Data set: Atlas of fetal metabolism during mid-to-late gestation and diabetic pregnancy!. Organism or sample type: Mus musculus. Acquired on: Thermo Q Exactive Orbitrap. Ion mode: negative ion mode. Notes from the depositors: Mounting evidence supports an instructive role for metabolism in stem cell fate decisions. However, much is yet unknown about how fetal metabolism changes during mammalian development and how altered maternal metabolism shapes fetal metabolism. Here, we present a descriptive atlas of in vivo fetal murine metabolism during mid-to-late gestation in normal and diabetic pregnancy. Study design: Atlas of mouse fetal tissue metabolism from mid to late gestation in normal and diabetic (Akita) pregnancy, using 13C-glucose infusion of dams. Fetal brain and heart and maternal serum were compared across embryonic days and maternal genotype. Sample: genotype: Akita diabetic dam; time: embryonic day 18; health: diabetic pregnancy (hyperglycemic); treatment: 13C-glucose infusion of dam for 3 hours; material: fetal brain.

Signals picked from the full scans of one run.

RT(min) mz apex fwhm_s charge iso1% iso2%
2.56 263.0642 1.7e4 26 - - -
2.61 146.0268 1.5e5 42 - - -
2.61 123.9007 5.0e4 42 - - -
2.61 105.9345 4.3e4 45 - - -
2.61 114.9349 3.7e4 39 - - -
2.61 174.0219 3.5e4 39 - - -
2.61 166.1093 3.1e4 109 - - -
2.61 132.9280 2.6e4 32 - - -
2.61 121.0422 2.2e4 25 - - -
2.61 116.9330 1.7e4 32 - - -
2.61 418.1285 1.6e4 22 - - -
2.61 107.9328 1.3e4 36 - - -
2.67 118.0576 3.4e4 42 - - -
2.67 231.1343 3.4e4 54 - - -
2.67 125.8989 2.2e4 26 - - -
2.67 280.1374 1.7e4 19 - - -
2.72 151.0500 1.4e5 29 - - -
2.72 237.0906 1.1e5 61 - - -
2.72 242.9821 5.6e4 39 - - -
2.72 361.0452 5.5e4 52 - - -
2.72 232.1183 4.1e4 48 - - -
2.72 121.0137 2.4e4 36 - - -
2.72 276.0542 1.7e4 39 - - -
2.72 99.0437 1.6e4 100 - - -
2.77 87.0437 2.2e5 52 - - -
2.77 194.0118 1.8e5 36 1 7 -
2.77 116.9271 5.4e4 109 - - -
2.77 210.0068 3.6e4 29 - - -
2.77 199.0172 2.9e4 23 - - -
2.77 161.0807 1.8e4 54 - - -
2.77 266.0101 1.8e4 87 - - -
2.77 209.0896 1.5e4 71 - - -
2.83 166.0297 3.2e4 65 - - -
2.83 272.0182 2.9e4 87 - - -
2.83 147.0649 2.9e4 46 - - -
2.83 166.9561 2.6e4 138 - - -
2.83 126.0547 1.7e4 100 - - -
2.83 138.0547 1.7e4 55 - - -
2.83 316.0442 1.2e4 52 - - -
2.88 113.0342 1.5e5 29 - - -
2.88 206.0457 1.4e5 125 - - -
2.88 250.0360 1.3e5 125 - - -
2.88 144.0111 1.2e5 46 - - -
2.88 182.9879 1.1e5 46 - - -
2.88 182.8968 1.0e5 13 - - -
2.88 100.0212 9.4e4 46 - - -
2.88 122.9662 8.8e4 109 - - -
2.88 188.9383 5.6e4 71 - - -
2.88 184.9325 3.7e4 65 - - -
2.88 343.0625 2.9e4 81 - - -
2.88 312.0105 2.8e4 74 - - -
2.88 156.9420 2.3e4 93 - - -
2.88 355.0970 2.2e4 93 - - -
2.88 470.0078 2.2e4 87 - - -
2.88 188.0014 2.1e4 17 - - -
2.88 211.0366 2.0e4 42 - - -
2.88 206.9489 1.9e4 65 - - -
2.88 421.1676 1.9e4 81 - - -
2.88 278.1138 1.8e4 58 - - -
2.88 182.9497 1.7e4 97 - - -
2.88 94.9912 1.5e4 46 - - -
2.88 140.9643 1.5e4 65 - - -
2.93 177.0216 9.5e4 36 - - -
2.93 184.9668 6.1e4 119 - - -
2.93 377.1413 4.7e4 103 - - -
2.93 187.1076 4.4e4 65 - - -
2.93 173.9564 2.9e4 71 - - -
2.93 119.0700 2.6e4 30 - - -
2.93 204.9123 2.6e4 84 - - -
2.93 228.9310 2.3e4 62 - - -
2.93 158.0268 2.1e4 43 - - -
2.93 137.0342 2.1e4 91 - - -
2.93 174.9535 1.9e4 74 - - -
2.93 410.0413 1.8e4 94 - - -
2.93 275.9346 1.8e4 87 - - -
2.93 195.0427 1.6e4 36 - - -
2.93 284.0884 1.6e4 33 - - -
2.93 392.0311 1.5e4 84 - - -
2.93 151.0059 1.4e4 43 - - -
2.93 491.9897 1.3e4 65 - - -
3.00 217.1184 1.2e5 49 1 10 -
3.00 182.9358 1.2e5 49 - - -
3.00 192.0325 9.1e4 42 1 13 -
3.00 290.0286 3.9e4 81 - - -
3.00 182.9965 3.1e4 81 - - -
3.00 140.9768 3.1e4 93 - - -
3.00 161.0078 3.0e4 26 - - -
3.00 215.0463 2.6e4 116 - - -
3.00 138.9401 2.0e4 109 - - -
3.00 208.9338 1.6e4 71 - - -
3.00 255.0472 1.5e4 33 - - -
3.00 210.0433 1.4e4 30 - - -
3.05 227.0664 9.3e4 30 - - -
3.05 116.9582 4.8e4 153 - - -
3.05 290.0624 4.5e4 23 - - -
3.05 255.0882 4.0e4 43 - - -
3.05 320.8947 2.6e4 68 - - -
3.05 229.1438 2.0e4 80 - - -
3.05 263.0434 1.9e4 26 - - -
3.05 168.9983 1.8e4 36 - - -
